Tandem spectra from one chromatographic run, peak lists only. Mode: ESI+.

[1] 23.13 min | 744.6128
peak 184.0736 100,
peak 185.0770 7,
peak 460.3997 35,
peak 461.4033 9,
peak 742.5745 16,
peak 744.6135 43

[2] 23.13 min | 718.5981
peak 144.1018 9,
peak 162.1132 6,
peak 184.0744 6,
peak 236.1489 4,
peak 460.4006 80,
peak 461.4049 24,
peak 718.5980 100

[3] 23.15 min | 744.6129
peak 86.0967 4,
peak 184.0735 100,
peak 185.0765 7,
peak 460.4007 42,
peak 461.4035 11,
peak 742.5736 18,
peak 744.6126 56

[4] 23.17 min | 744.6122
peak 86.0963 4,
peak 144.1020 5,
peak 184.0734 100,
peak 185.0763 8,
peak 460.4001 55,
peak 461.4042 16,
peak 742.5733 15,
peak 744.6127 67

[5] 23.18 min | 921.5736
peak 460.1881 5,
peak 549.2513 9,
peak 593.2399 38,
peak 594.2430 17,
peak 643.2759 100,
peak 644.2786 35,
peak 645.2800 7,
peak 918.5805 23,
peak 919.5807 17,
peak 921.5767 24

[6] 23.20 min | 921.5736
peak 400.1677 4,
peak 460.1897 4,
peak 549.2523 8,
peak 593.2405 36,
peak 594.2443 15,
peak 643.2755 100,
peak 644.2794 34,
peak 918.5789 23,
peak 919.5813 16,
peak 921.5722 22

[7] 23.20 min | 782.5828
peak 144.1032 7,
peak 184.0739 100,
peak 185.0763 5,
peak 236.1501 30,
peak 276.2698 23,
peak 474.3814 19,
peak 482.3886 7,
peak 500.3957 18,
peak 522.3812 23,
peak 523.3851 5,
peak 546.3798 6,
peak 604.5662 7,
peak 695.5240 11,
peak 696.5254 5,
peak 766.6204 17,
peak 779.5669 14,
peak 780.5690 18,
peak 782.5877 30

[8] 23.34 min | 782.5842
peak 144.1019 7,
peak 184.0732 100,
peak 185.0757 6,
peak 236.1494 44,
peak 259.2401 4,
peak 276.2684 27,
peak 474.3806 16,
peak 482.3812 5,
peak 500.3958 23,
peak 501.3999 7,
peak 504.3683 6,
peak 522.3800 36,
peak 523.3818 10,
peak 604.5641 7,
peak 695.5225 15,
peak 696.5253 6,
peak 766.6166 20,
peak 779.5639 16,
peak 780.5665 23,
peak 782.5845 41

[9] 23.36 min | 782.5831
peak 144.1014 5,
peak 184.0734 100,
peak 185.0767 6,
peak 236.1496 40,
peak 259.2430 4,
peak 276.2694 28,
peak 328.3223 4,
peak 474.3804 17,
peak 482.3843 4,
peak 500.3970 23,
peak 501.3978 5,
peak 522.3803 29,
peak 523.3839 9,
peak 604.5668 6,
peak 695.5203 12,
peak 696.5246 5,
peak 766.6154 15,
peak 779.5640 13,
peak 780.5676 16,
peak 782.5861 33

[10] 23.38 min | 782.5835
peak 86.0962 5,
peak 144.1011 7,
peak 184.0733 100,
peak 185.0768 7,
peak 236.1492 43,
peak 276.2691 27,
peak 474.3788 20,
peak 482.3844 6,
peak 500.3938 19,
peak 501.3985 4,
peak 504.3652 4,
peak 522.3799 31,
peak 523.3826 5,
peak 548.3994 4,
peak 604.5649 7,
peak 695.5236 11,
peak 696.5229 6,
peak 766.6154 15,
peak 779.5592 13,
peak 780.5630 18,
peak 782.5820 39

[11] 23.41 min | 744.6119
peak 144.1015 6,
peak 162.1125 5,
peak 184.0732 72,
peak 185.0765 5,
peak 460.3993 88,
peak 461.4029 22,
peak 742.5725 10,
peak 744.6117 100

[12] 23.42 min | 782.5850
peak 144.1013 5,
peak 184.0733 100,
peak 236.1493 36,
peak 276.2690 22,
peak 456.3670 4,
peak 474.3784 16,
peak 500.3942 18,
peak 504.3676 6,
peak 522.3779 28,
peak 523.3809 7,
peak 548.3988 5,
peak 604.5642 6,
peak 695.5215 17,
peak 696.5222 5,
peak 766.6168 13,
peak 779.5622 12,
peak 780.5652 16,
peak 782.5840 36

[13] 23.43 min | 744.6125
peak 86.0964 4,
peak 144.1015 7,
peak 162.1119 6,
peak 184.0729 84,
peak 185.0760 6,
peak 460.3990 100,
peak 461.4026 27,
peak 742.5714 10,
peak 744.6105 85

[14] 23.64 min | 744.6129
peak 86.0964 4,
peak 184.0732 100,
peak 185.0766 7,
peak 460.4001 24,
peak 461.4029 6,
peak 742.5724 16,
peak 744.6115 29

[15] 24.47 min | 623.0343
peak 393.9714 41,
peak 455.9871 36,
peak 477.9898 43,
peak 540.0050 82,
peak 623.0317 100

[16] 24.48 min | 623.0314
peak 331.9537 21,
peak 393.9689 38,
peak 475.9931 21,
peak 477.9902 31,
peak 540.0064 60,
peak 623.0309 100

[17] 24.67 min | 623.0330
peak 331.9541 31,
peak 393.9714 42,
peak 455.9879 25,
peak 475.9944 31,
peak 477.9919 38,
peak 540.0076 98,
peak 558.0161 31,
peak 623.0325 100

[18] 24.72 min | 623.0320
peak 331.9514 23,
peak 393.9723 41,
peak 415.9742 25,
peak 475.9919 39,
peak 477.9879 34,
peak 540.0058 75,
peak 558.0167 36,
peak 623.0323 100

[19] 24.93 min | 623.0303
peak 393.9713 42,
peak 413.9769 24,
peak 475.9929 32,
peak 477.9912 29,
peak 540.0082 77,
peak 558.0171 31,
peak 623.0312 100

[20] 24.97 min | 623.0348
peak 393.9728 45,
peak 455.9908 28,
peak 477.9905 33,
peak 540.0059 69,
peak 623.0311 100

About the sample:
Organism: Orbicella faveolata
Instrument: impact II
Preparation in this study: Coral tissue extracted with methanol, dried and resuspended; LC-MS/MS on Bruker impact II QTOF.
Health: healthy (SCTLD absent)
Time: Winter
Material: coral tissue extract
Setting: Sand
Title: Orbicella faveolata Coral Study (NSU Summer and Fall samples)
